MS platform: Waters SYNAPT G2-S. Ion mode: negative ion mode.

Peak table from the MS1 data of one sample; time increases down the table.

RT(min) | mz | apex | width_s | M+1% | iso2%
13.88 | 112.985 | 3.3e2 | 14 | - | -
13.94 | 241.883 | 1.5e3 | 53 | - | -
13.94 | 133.930 | 3.3e2 | 34 | - | -
13.94 | 332.800 | 3.3e2 | 24 | - | -
13.96 | 152.917 | 6.0e2 | 52 | - | -
13.96 | 272.826 | 3.6e2 | 16 | - | -
13.97 | 197.892 | 8.3e2 | 28 | - | -
13.97 | 248.847 | 5.6e2 | 15 | - | -
13.97 | 151.887 | 3.4e2 | 20 | - | -
13.99 | 195.913 | 4.0e2 | 23 | - | -
13.99 | 310.869 | 3.4e2 | 26 | - | -
14.01 | 309.871 | 4.4e2 | 21 | - | -
14.02 | 247.839 | 1.9e3 | 39 | - | -
14.02 | 153.902 | 4.4e2 | 13 | - | -
14.04 | 389.772 | 3.9e2 | 9 | - | -
14.06 | 270.829 | 8.9e2 | 42 | - | -
14.06 | 136.922 | 3.1e2 | 10 | - | -
14.08 | 232.874 | 6.0e2 | 22 | - | -
14.08 | 243.880 | 3.3e2 | 25 | - | -
14.14 | 315.827 | 7.4e2 | 43 | - | -
14.14 | 213.888 | 3.1e2 | 10 | - | -
14.16 | 300.863 | 3.4e2 | 12 | - | -
14.16 | 272.829 | 3.3e2 | 11 | - | -
14.16 | 374.810 | 3.3e2 | 24 | - | -
14.17 | 377.797 | 3.4e2 | 22 | - | -
14.17 | 322.844 | 3.2e2 | 18 | - | -
14.21 | 219.845 | 5.5e2 | 24 | - | -
14.36 | 367.789 | 2.9e2 | 39 | - | -
14.37 | 330.842 | 4.2e2 | 29 | - | -
14.39 | 365.809 | 5.6e2 | 37 | - | -
14.39 | 352.824 | 3.1e2 | 36 | - | -
14.41 | 221.842 | 3.5e2 | 33 | - | -
14.41 | 243.880 | 2.9e2 | 8 | - | -
14.44 | 322.845 | 5.2e2 | 11 | - | -
14.46 | 136.923 | 3.1e2 | 20 | - | -
14.52 | 178.051 | 3.0e2 | 7 | - | -
